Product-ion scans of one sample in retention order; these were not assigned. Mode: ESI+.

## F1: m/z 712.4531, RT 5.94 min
104.0706 [33]
169.1337 [42]
186.1123 [34]
187.1441 [185]
197.1284 [46]
197.1649 [62]
213.1230 [35]
215.1390 [154]
217.1183 [129]
231.1339 [999]
232.1372 [38]
250.1800 [66]
299.1965 [70]
326.2066 [86]
330.2020 [60]
333.2170 [176]
344.2181 [249]
351.2278 [114]
369.2383 [44]
418.3062 [64]
427.2559 [34]
436.3163 [33]
445.2660 [107]
446.3014 [78]
464.3129 [58]
510.2919 [45]
676.4265 [37]
694.3979 [42]

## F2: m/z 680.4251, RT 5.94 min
101.0709 [42]
167.0815 [38]
169.1336 [57]
172.0968 [49]
187.1441 [768]
188.1472 [36]
197.1285 [54]
215.1390 [308]
217.1183 [999]
218.1220 [65]
231.1337 [36]
250.1802 [81]
252.1705 [56]
285.1808 [51]
323.2326 [35]
330.2023 [254]
331.2054 [34]
333.2174 [221]
351.2276 [118]
418.3056 [136]
431.2496 [91]
446.3015 [39]
496.2761 [58]
591.3377 [36]
609.3456 [57]
648.3587 [36]
662.3727 [190]
663.3763 [51]

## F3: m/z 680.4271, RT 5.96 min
113.0597 [41]
123.0802 [52]
169.1336 [77]
172.0969 [33]
187.1441 [709]
197.1282 [42]
197.1645 [34]
215.1391 [310]
217.1184 [999]
218.1216 [70]
231.1340 [80]
250.1797 [90]
252.1706 [43]
280.1649 [33]
330.2024 [243]
331.2056 [37]
333.2171 [238]
351.2278 [93]
418.3057 [122]
431.2497 [89]
446.3018 [42]
496.2758 [46]
563.3414 [55]
591.3352 [66]
609.3461 [74]
648.3586 [62]
662.3743 [402]
663.3767 [110]

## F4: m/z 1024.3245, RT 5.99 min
128.0704 [200]
144.0654 [98]
185.0919 [98]
272.1239 [218]
329.1483 [303]
341.1453 [174]
358.1719 [978]
367.1610 [111]
390.1980 [361]
412.1823 [98]
429.2090 [739]
456.2085 [177]
466.1934 [93]
483.2195 [200]
484.2033 [999]
485.2066 [94]
501.2300 [812]
518.2565 [484]
555.2407 [496]
572.2672 [608]
644.2881 [101]
661.3149 [921]
662.3181 [131]
669.2722 [291]
686.2986 [203]
740.3094 [92]
757.3359 [151]
846.3832 [239]

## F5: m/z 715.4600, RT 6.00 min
138.0548 [27]
173.1283 [28]
187.1440 [399]
197.1285 [34]
201.1234 [57]
215.1389 [447]
217.1182 [999]
218.1216 [36]
231.1339 [197]
233.1496 [35]
250.1803 [70]
268.1907 [41]
285.1802 [27]
330.2021 [353]
333.2171 [77]
337.2119 [29]
351.2277 [203]
369.2378 [82]
413.2402 [51]
418.3058 [68]
431.2499 [654]
432.2531 [59]
436.3168 [68]
446.3012 [47]
464.3115 [66]
496.2770 [74]
662.4146 [47]
680.4227 [38]

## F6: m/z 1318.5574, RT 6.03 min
683.2963 [100]
797.3276 [11]
850.3549 [13]
868.3657 [999]
869.3684 [134]

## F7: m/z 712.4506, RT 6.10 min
169.1335 [34]
187.1441 [256]
197.1285 [28]
197.1646 [47]
213.1230 [27]
215.1390 [190]
217.1183 [160]
231.1339 [999]
232.1370 [56]
233.1495 [21]
250.1801 [33]
266.1751 [46]
299.1966 [21]
326.2076 [42]
330.2018 [30]
333.2169 [106]
344.2180 [146]
349.2121 [38]
351.2274 [55]
367.2217 [22]
418.3076 [40]
427.2537 [23]
431.2508 [89]
434.3015 [21]
436.3165 [35]
445.2655 [122]
510.2916 [34]
694.3976 [24]

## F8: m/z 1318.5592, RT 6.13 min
683.2963 [105]
684.2971 [11]
797.3325 [13]
850.3528 [12]
868.3654 [999]
869.3666 [135]
1140.6173 [13]

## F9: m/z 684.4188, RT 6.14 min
123.0806 [30]
128.0706 [32]
167.0816 [49]
173.1284 [43]
186.1125 [36]
187.1441 [225]
197.1285 [31]
197.1652 [66]
209.0921 [46]
213.1233 [30]
215.1392 [98]
217.1184 [134]
222.1487 [45]
231.1339 [999]
232.1373 [61]
240.1595 [129]
299.1968 [93]
305.1860 [48]
319.2018 [48]
323.1965 [303]
326.2077 [62]
333.2167 [35]
337.2114 [52]
341.2067 [97]
344.2181 [165]
408.2854 [102]
436.2810 [46]
510.2916 [45]

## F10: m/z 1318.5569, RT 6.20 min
683.2973 [111]
684.2925 [12]
797.3295 [15]
850.3558 [15]
868.3655 [999]
869.3670 [120]
1140.6193 [26]

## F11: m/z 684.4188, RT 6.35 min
101.0598 [34]
102.0914 [38]
123.0802 [45]
167.0815 [68]
173.1284 [41]
186.1123 [38]
187.1441 [329]
197.1648 [48]
209.0918 [48]
215.1390 [139]
217.1183 [304]
231.1339 [999]
232.1370 [52]
240.1593 [73]
254.1748 [88]
285.1812 [40]
299.1961 [46]
319.2011 [44]
323.1968 [119]
326.2072 [39]
330.2017 [99]
337.2118 [155]
344.2180 [152]
355.2224 [32]
408.2864 [66]
422.3011 [42]
436.2798 [38]
445.2654 [69]

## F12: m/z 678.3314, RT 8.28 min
337.0233 [25]
393.0858 [45]
469.1173 [34]
525.1796 [351]
526.1829 [51]
581.2423 [999]
582.2457 [194]
637.3049 [219]
638.3081 [54]

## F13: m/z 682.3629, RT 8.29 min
109.1012 [15]
113.0596 [18]
123.0414 [68]
123.0804 [32]
137.0573 [25]
181.0832 [23]
193.0839 [15]
255.1205 [15]
323.1466 [15]
337.0229 [23]
393.0856 [24]
469.1176 [13]
525.1450 [17]
525.1804 [202]
526.1826 [30]
527.1870 [44]
528.1890 [70]
581.2430 [999]
582.2458 [175]
583.2493 [98]
584.2044 [16]
584.2519 [240]
585.2537 [71]
637.3054 [469]
638.3077 [114]
639.3138 [21]
640.3152 [78]
641.3174 [15]

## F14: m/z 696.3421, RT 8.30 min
337.0237 [15]
393.0862 [34]
469.1176 [27]
525.1801 [268]
526.1838 [31]
581.2429 [999]
582.2462 [162]
637.3054 [318]
638.3087 [67]

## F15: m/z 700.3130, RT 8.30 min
659.2874 [999]
660.2905 [219]
700.3139 [168]

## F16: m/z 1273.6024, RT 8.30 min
118.9703 [12]
148.8914 [13]
196.1751 [13]
241.1394 [14]
291.2234 [14]
294.0400 [14]
323.1667 [14]
329.0891 [16]
347.0673 [12]
393.0860 [26]
416.9463 [16]
505.5058 [17]
525.1803 [266]
566.0807 [15]
581.2428 [999]
582.2473 [84]
637.3057 [324]
638.3086 [35]
643.3520 [16]
803.6935 [16]
926.5053 [13]
993.7277 [17]
1177.9824 [14]

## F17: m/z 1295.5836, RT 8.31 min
103.8594 [39]
123.0803 [50]
187.2209 [37]
272.1431 [49]
396.8928 [37]
410.8463 [39]
473.8101 [38]
535.2188 [44]
623.8242 [38]
659.2873 [999]
660.2906 [116]
700.3162 [197]
778.1771 [44]
789.3243 [48]
808.2723 [43]
846.7898 [43]
867.0007 [42]
1127.0354 [48]

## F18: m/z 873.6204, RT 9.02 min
315.1567 [27]
329.1726 [13]
441.2975 [884]
442.3011 [131]
455.3130 [999]
456.3159 [130]
482.3241 [33]
483.3269 [11]
496.3385 [36]

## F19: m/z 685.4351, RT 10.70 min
123.0417 [148]
137.0573 [64]
209.0784 [77]
237.1092 [80]
266.7646 [57]
296.8194 [60]
312.1269 [74]
403.1886 [59]
537.6458 [67]
616.6806 [86]
628.7541 [76]
629.0908 [115]
644.1072 [66]
671.8597 [69]
685.4348 [999]

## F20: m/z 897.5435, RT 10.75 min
226.9513 [32]
268.9796 [24]
286.9901 [999]
287.9935 [55]
302.9641 [10]
305.0005 [42]
328.0168 [41]
437.2036 [28]
479.2519 [11]
599.2579 [21]
762.5000 [16]
897.5431 [348]

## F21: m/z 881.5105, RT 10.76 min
200.9518 [15]
226.9514 [45]
240.9670 [18]
254.9824 [11]
268.9793 [22]
271.0163 [158]
286.9901 [999]
287.9939 [28]
289.0270 [13]
305.0008 [36]
312.0425 [16]
328.0166 [42]
336.9268 [24]
362.9265 [10]
404.9149 [12]
437.2036 [22]
599.2558 [14]
881.5102 [376]

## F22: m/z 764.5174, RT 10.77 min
109.1013 [14]
123.0414 [13]
137.1328 [11]
157.1053 [10]
158.9640 [13]
167.9795 [79]
181.0834 [15]
181.9951 [11]
185.9904 [32]
197.0770 [9]
226.9515 [49]
329.2431 [12]
355.3210 [23]
373.1951 [11]
415.2222 [64]
437.2053 [11]
443.2546 [17]
458.2629 [10]
465.2375 [12]
466.2301 [17]
480.2466 [79]
508.2766 [20]
609.5448 [270]
610.5483 [46]
623.5602 [26]
721.4744 [31]
722.4789 [11]
764.5175 [999]

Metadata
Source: Streptomyces sp.
Acquired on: Q Exactive
Sample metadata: time: 14 days; method: C18 reversed phase, positive mode DDA, Q Exactive; extract: methanol; medium: ISP-2 agar; material: culture extract
Study: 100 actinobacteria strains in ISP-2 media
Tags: Streptomyces, Natural Products, Actinobacteria
Accession: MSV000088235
